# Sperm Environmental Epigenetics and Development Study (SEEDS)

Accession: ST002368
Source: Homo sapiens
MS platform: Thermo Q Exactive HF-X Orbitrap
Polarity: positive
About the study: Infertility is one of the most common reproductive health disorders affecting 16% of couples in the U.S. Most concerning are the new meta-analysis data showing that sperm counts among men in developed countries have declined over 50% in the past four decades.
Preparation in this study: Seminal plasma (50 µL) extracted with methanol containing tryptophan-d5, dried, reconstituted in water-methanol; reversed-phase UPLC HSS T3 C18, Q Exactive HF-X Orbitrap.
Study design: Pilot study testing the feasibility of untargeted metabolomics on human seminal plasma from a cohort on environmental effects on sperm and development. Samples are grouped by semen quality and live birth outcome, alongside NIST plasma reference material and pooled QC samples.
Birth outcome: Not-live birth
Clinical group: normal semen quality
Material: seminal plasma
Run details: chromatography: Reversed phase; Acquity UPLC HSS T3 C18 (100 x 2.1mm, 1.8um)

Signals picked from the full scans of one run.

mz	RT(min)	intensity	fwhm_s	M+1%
662.004	7.26	7.2e6	5	-
793.802	7.26	6.9e6	5	-
559.041	7.26	6.4e6	6	-
639.620	7.26	5.5e6	6	-
82.819	7.26	2.7e6	5	-
548.044	7.26	1.7e6	6	-
899.063	7.26	1.2e6	5	-
751.710	7.26	9.2e5	8	-
403.295	7.29	4.7e6	5	-
479.312	7.29	4.5e6	6	-
486.530	7.29	4.3e6	9	57
486.780	7.29	4.0e6	11	-
669.342	7.29	3.8e6	5	-
669.175	7.29	3.3e6	5	-
621.522	7.29	1.4e6	9	-
803.009	7.32	1.0e7	6	-
802.808	7.32	8.6e6	6	-
803.209	7.32	8.1e6	6	-
803.410	7.32	4.4e6	6	-
609.581	7.32	1.4e6	6	-
239.089	7.34	8.2e6	6	-
481.327	7.34	4.3e6	14	30
953.979	7.34	2.1e6	6	136
610.085	7.34	1.7e6	14	-
703.690	7.34	1.6e6	6	96
217.107	7.34	1.5e6	6	-
609.833	7.34	1.5e6	16	64
657.369	7.34	1.2e6	19	-
953.811	7.34	1.2e6	8	238
408.238	7.37	1.8e7	6	-
196.003	7.37	1.4e7	50	-
508.302	7.37	8.6e6	6	-
392.181	7.37	1.6e6	16	-
548.296	7.37	1.3e6	13	-
226.141	7.37	1.1e6	6	-
365.193	7.37	8.1e5	6	-
166.985	7.39	1.0e7	17	-
657.620	7.39	1.2e6	14	-
738.214	7.42	7.6e6	11	-
738.047	7.42	6.4e6	11	115
885.455	7.42	6.0e6	13	-
738.548	7.42	4.5e6	11	-
886.056	7.42	4.2e6	9	-
627.582	7.42	3.1e6	8	-
620.504	7.42	3.0e6	8	-
627.331	7.42	2.5e6	8	93
632.755	7.42	2.1e6	9	-
225.110	7.42	2.0e6	6	-
525.329	7.45	1.0e7	8	-
625.324	7.45	4.1e6	19	-
655.322	7.45	4.1e6	5	-
800.400	7.45	3.5e6	6	142
565.324	7.45	2.8e6	6	-
211.144	7.45	2.3e6	8	-
173.029	7.47	2.1e7	19	-
139.073	7.47	2.0e7	28	-
481.291	7.47	9.5e6	5	-
885.655	7.47	7.7e6	13	5
885.856	7.47	6.7e6	11	-
624.722	7.47	5.0e6	11	31
624.923	7.47	4.8e6	14	-
780.651	7.47	3.9e6	6	73
780.902	7.47	3.7e6	13	-
624.521	7.47	2.8e6	13	-
780.400	7.47	2.3e6	6	-
520.937	7.47	1.2e6	11	78
738.882	7.47	1.1e6	13	-
520.769	7.47	1.1e6	11	89
546.260	7.50	1.5e7	5	54
637.064	7.50	2.3e6	11	-
410.254	7.52	2.6e7	5	-
625.124	7.52	5.0e6	16	-
330.227	7.52	3.3e6	5	-
704.391	7.52	1.1e6	13	-
704.138	7.52	8.9e5	9	-
480.259	7.55	6.9e6	5	-
363.689	7.55	2.3e6	5	-
405.311	7.55	2.2e6	5	-
625.525	7.55	2.1e6	14	-
620.304	7.55	2.1e6	9	-
781.404	7.55	1.9e6	16	-
781.655	7.55	1.3e6	16	-
752.718	7.58	3.4e6	6	70
903.061	7.58	3.4e6	8	-
902.860	7.58	2.8e6	8	-
903.261	7.58	2.8e6	8	-
752.551	7.58	2.4e6	8	121
583.775	7.58	2.2e6	6	-
903.462	7.58	2.0e6	8	-
617.314	7.58	1.8e6	5	-
903.663	7.58	1.4e6	6	-
752.384	7.58	1.3e6	13	-
902.660	7.58	1.2e6	6	-
645.326	7.58	8.6e5	22	-
105.073	7.58	7.9e5	106	-
740.779	7.60	1.9e7	5	44
741.581	7.60	1.6e7	5	-
926.223	7.60	1.2e7	5	-
925.973	7.60	1.1e7	5	81
304.212	7.63	2.4e7	5	-
394.259	7.63	1.3e7	6	25
452.264	7.63	3.5e6	5	-
624.721	7.63	2.2e6	8	-
777.896	7.63	1.2e6	13	-
749.784	7.66	2.6e7	6	-
749.985	7.66	2.5e7	6	-
750.185	7.66	1.8e7	6	-
749.584	7.66	1.2e7	6	-
750.386	7.66	1.0e7	6	-
937.230	7.66	6.6e6	6	-
936.980	7.66	5.5e6	6	92
311.196	7.66	3.2e6	10	-
383.204	7.66	1.7e6	9	-
482.275	7.68	9.7e6	5	-
134.996	7.68	8.2e6	16	-
197.078	7.68	4.2e6	6	-
396.274	7.71	1.1e7	14	22
899.460	7.71	8.1e6	6	-
899.661	7.71	6.3e6	6	-
899.260	7.71	5.7e6	6	-
749.717	7.71	5.2e6	6	-
899.861	7.71	4.5e6	5	-
749.551	7.71	3.6e6	6	116
750.052	7.71	2.9e6	6	-
226.105	7.71	2.8e6	6	-
204.123	7.71	2.7e6	6	-
899.059	7.71	2.6e6	5	87
749.383	7.71	1.7e6	8	-
777.146	7.74	4.1e6	5	-
766.139	7.74	1.9e6	11	-
777.646	7.74	1.3e6	8	-
470.265	7.74	1.2e6	13	-
613.313	7.74	1.1e6	10	-
635.084	7.76	1.9e7	6	-
527.344	7.76	1.0e7	5	-
628.105	7.76	3.8e6	5	-
777.396	7.76	3.0e6	5	-
647.812	7.76	3.0e6	5	-
410.253	7.76	2.2e6	6	-
648.063	7.76	2.1e6	5	-
622.117	7.76	1.7e6	5	-
665.751	7.79	2.8e7	5	-
665.951	7.79	1.8e7	5	-
665.349	7.79	1.7e7	5	-
831.686	7.79	1.2e7	5	57
274.201	7.79	8.2e6	8	-
831.435	7.79	6.6e6	5	163
706.028	7.79	1.1e6	18	-
163.977	7.82	2.1e7	19	-
196.003	7.82	1.5e7	11	-
163.039	7.82	1.4e6	5	-
706.196	7.82	1.1e6	10	-
846.832	7.82	1.0e6	16	-
213.110	7.84	1.5e6	8	-
181.084	7.84	1.4e6	14	-
554.278	7.84	8.3e5	18	-
765.637	7.87	4.4e6	16	-
340.187	7.90	3.5e6	8	-
362.168	7.90	3.4e6	6	-
134.996	7.92	8.8e6	8	-
908.264	7.92	2.7e6	10	-
908.465	7.92	2.5e6	8	-
757.054	7.92	1.9e6	8	70
908.064	7.92	1.9e6	10	25
756.887	7.92	1.9e6	8	84
908.665	7.92	1.5e6	8	-
611.648	7.92	1.0e6	11	107
847.033	7.92	9.6e5	18	-
209.078	7.92	9.4e5	6	-
907.863	7.92	8.7e5	8	86
420.274	7.92	8.3e5	8	-
139.073	7.95	2.5e7	16	-
163.977	7.95	2.1e7	8	-
196.003	7.95	1.7e7	14	-
245.128	7.95	1.6e6	6	-
699.892	7.95	1.1e6	10	-
847.434	7.95	8.4e5	11	-
699.641	7.95	8.2e5	26	-
102.128	7.95	7.7e5	27	-
438.248	7.98	3.7e6	5	-
317.136	7.98	1.8e6	6	-
277.143	7.98	1.5e6	5	-
700.143	7.98	1.2e6	19	-
847.234	7.98	1.0e6	18	-
166.985	8.00	1.3e7	13	-
231.154	8.00	1.7e6	10	31
758.783	8.00	9.9e5	6	-
599.046	8.00	9.7e5	6	-
758.983	8.00	9.4e5	6	-
173.029	8.03	2.2e7	24	-
617.719	8.03	6.5e6	13	-
617.318	8.03	5.7e6	14	-
227.125	8.03	4.2e6	6	-
109.101	8.03	2.5e6	6	-
169.084	8.03	2.1e6	6	-
481.291	8.03	1.4e6	6	-
183.099	8.03	8.9e5	10	-
598.795	8.03	8.7e5	6	99
617.518	8.06	9.3e6	8	-
771.646	8.06	9.2e6	13	57
771.897	8.06	8.4e6	13	-
771.396	8.06	5.1e6	13	51
617.920	8.06	4.9e6	13	-
245.157	8.06	4.0e6	10	35
408.238	8.06	3.1e6	6	30
618.120	8.06	2.5e6	8	-
700.395	8.06	1.2e6	35	-
700.646	8.06	1.2e6	13	-
139.073	8.08	2.7e7	10	-
363.177	8.08	1.2e7	6	19
323.185	8.08	5.3e6	5	-
305.174	8.08	4.1e6	5	-
287.164	8.08	3.2e6	5	-
410.253	8.08	2.8e6	8	26
237.110	8.08	8.3e5	8	-
118.123	8.11	2.0e7	40	-
134.996	8.11	8.7e6	27	-
185.042	8.11	8.6e5	132	-
407.204	8.14	2.7e7	5	-
367.211	8.14	9.4e6	5	-
207.099	8.14	8.7e6	6	-
349.201	8.14	6.4e6	5	-
331.190	8.14	5.1e6	5	-
634.580	8.14	4.1e6	6	-
167.107	8.14	2.8e6	6	-
796.418	8.14	2.5e6	13	84
139.112	8.14	2.2e6	70	-
440.264	8.14	2.1e6	6	-
796.250	8.14	1.5e6	14	147
185.117	8.14	1.4e6	5	-
955.701	8.14	1.4e6	19	-
121.101	8.14	8.8e5	8	-
803.588	8.14	8.3e5	16	166
634.330	8.16	4.6e6	6	-
163.075	8.16	2.6e6	6	-
755.182	8.16	1.6e6	6	-
754.981	8.16	1.4e6	6	-
964.507	8.16	8.3e5	6	-
286.201	8.19	1.7e7	6	14
665.073	8.19	2.1e6	8	-
480.259	8.19	2.0e6	5	-
664.823	8.19	1.2e6	9	-
956.103	8.19	1.1e6	16	-
163.977	8.21	2.2e7	19	-
132.958	8.21	1.4e7	37	-
408.235	8.21	9.3e6	5	-
955.902	8.21	1.7e6	16	-
797.087	8.21	1.4e6	13	-
955.501	8.21	1.2e6	17	-
699.892	8.21	9.2e5	9	-
514.280	8.24	2.3e7	5	30
803.756	8.24	1.2e6	14	112
804.258	8.24	1.0e6	19	-
151.005	8.27	1.0e7	132	-
405.188	8.27	9.9e5	12	-
196.003	8.29	1.7e7	17	-
166.985	8.29	1.6e7	20	-
497.286	8.29	5.2e6	11	25
438.249	8.29	3.9e6	5	-
456.259	8.29	3.5e6	5	-
782.893	8.29	2.9e6	6	-
237.110	8.29	1.1e6	9	-
222.576	8.32	1.0e6	11	-
319.151	8.35	2.0e7	6	17
279.159	8.35	1.6e7	6	17
374.171	8.35	1.1e7	12	21
396.153	8.35	7.6e6	12	21
261.148	8.35	7.3e6	6	-
498.271	8.35	3.0e6	6	-
420.274	8.35	2.3e6	11	-
665.074	8.35	2.2e6	8	96
482.276	8.35	1.5e6	19	-
289.180	8.37	1.4e7	6	-
325.201	8.37	1.2e7	6	-
307.190	8.37	9.0e6	6	-
409.219	8.37	8.7e6	6	20
333.206	8.37	2.6e6	9	-
369.227	8.37	2.3e6	9	-
452.264	8.37	2.0e6	8	-
665.325	8.37	1.7e6	9	73
351.216	8.37	1.4e6	12	-
315.195	8.37	1.2e6	9	-
181.084	8.40	2.5e6	8	-
232.162	8.40	1.9e6	8	-
330.227	8.40	1.1e6	11	-
223.130	8.40	9.4e5	11	-
196.003	8.42	1.7e7	8	-
132.958	8.42	1.4e7	13	-
185.115	8.42	3.2e6	5	-
167.104	8.42	1.3e6	8	-
103.075	8.45	4.6e6	102	-
454.280	8.45	2.0e6	5	-
376.248	8.45	1.4e6	5	-
514.280	8.48	1.3e7	6	32
503.250	8.48	2.2e6	6	-
219.138	8.48	9.6e5	8	-
195.099	8.50	3.9e6	6	-
319.151	8.50	2.8e6	6	-
279.159	8.50	2.3e6	6	-
463.316	8.50	2.2e6	11	-
181.029	8.50	1.1e6	87	-
516.296	8.53	8.3e6	6	32
357.188	8.56	3.0e6	5	-
151.005	8.58	1.2e7	8	-
391.209	8.58	1.4e6	5	-
118.979	8.61	1.5e7	11	-
376.248	8.61	1.0e7	8	23
410.253	8.61	1.1e6	6	-
724.875	8.61	7.7e5	13	-
163.977	8.64	2.3e7	22	-
166.985	8.64	1.8e7	19	-
245.985	8.64	1.3e6	104	-
405.311	8.64	1.1e6	5	-
333.206	8.66	1.0e7	5	20
369.227	8.66	9.2e6	5	-
351.216	8.66	8.3e6	5	-
140.068	8.66	4.6e6	29	-
315.195	8.66	3.3e6	6	-
239.125	8.66	1.5e6	8	-
297.185	8.66	1.5e6	10	-
365.193	8.66	1.3e6	13	-
88.991	8.69	9.5e5	159	-
229.141	8.71	4.6e6	16	10
532.291	8.71	3.6e6	5	-
514.280	8.71	3.2e6	6	-
90.977	8.71	8.0e5	131	-
163.977	8.74	2.5e7	11	-
502.266	8.74	3.6e6	5	-
145.050	8.74	2.1e6	164	-
516.296	8.74	1.4e6	11	35
130.963	8.74	1.0e6	160	-
88.968	8.74	8.1e5	254	-
134.996	8.77	8.9e6	53	-
724.629	8.77	8.7e6	6	-
724.880	8.77	5.6e6	6	-
163.133	8.77	4.2e6	5	-
965.504	8.77	2.4e6	6	-
965.837	8.77	1.6e6	8	-
966.172	8.77	1.4e6	6	-
487.255	8.77	9.9e5	13	-
197.006	8.77	9.8e5	129	-
725.380	8.77	8.0e5	8	-
173.029	8.79	2.4e7	46	4
136.990	8.79	5.7e6	201	-
133.035	8.79	4.4e6	136	-
174.029	8.79	1.8e6	224	-
310.201	8.79	1.2e6	14	-
158.964	8.79	8.8e5	78	-
118.979	8.82	1.8e7	18	2
132.958	8.82	1.6e7	35	-
127.035	8.82	5.8e6	201	-
171.033	8.82	2.8e6	225	-
154.956	8.82	2.5e6	100	-
172.033	8.82	2.3e6	201	-
241.954	8.82	8.0e5	132	-
156.953	8.82	7.9e5	62	-
405.188	8.85	2.8e6	6	-
161.096	8.85	2.4e6	10	-
83.022	8.85	1.6e6	29	-
347.185	8.85	1.3e6	6	-
118.964	8.85	8.2e5	109	-
98.984	8.87	7.9e6	6	-
155.047	8.87	3.1e6	6	-
505.266	8.87	1.7e6	5	-
135.033	8.87	8.0e5	40	-
378.264	8.90	4.6e6	10	-
189.037	8.90	1.3e6	20	-
273.167	8.90	1.2e6	19	-
137.133	8.90	9.9e5	8	-
349.201	8.95	2.4e7	6	22
661.659	8.95	2.4e7	5	-
661.492	8.95	2.0e7	5	97
331.190	8.95	1.7e7	6	22
661.325	8.95	1.0e7	5	21
661.993	8.95	9.4e6	5	-
804.372	8.95	4.0e6	5	24
804.573	8.95	3.8e6	5	-
798.186	8.95	3.7e6	5	-
801.178	8.95	3.2e6	5	-
801.379	8.95	3.1e6	5	-
801.579	8.95	2.8e6	5	-
804.172	8.95	2.8e6	5	51
804.774	8.95	2.7e6	5	-
804.974	8.95	2.5e6	5	-
798.389	8.95	2.3e6	5	-
405.158	8.95	2.3e6	6	-
461.264	8.95	1.9e6	6	-
991.986	8.95	1.7e6	5	-
798.587	8.95	1.6e6	5	-
992.238	8.95	1.5e6	6	-
367.211	8.95	1.4e6	19	-
181.071	8.95	1.2e6	20	-
391.200	8.95	9.7e5	12	-
784.915	8.98	2.5e7	4	-
785.416	8.98	7.5e6	7	-
345.167	9.01	1.1e7	6	18
233.078	9.01	1.0e7	6	-
724.625	9.01	9.6e6	4	-
724.876	9.01	7.6e6	9	-
246.165	9.01	4.1e6	7	-
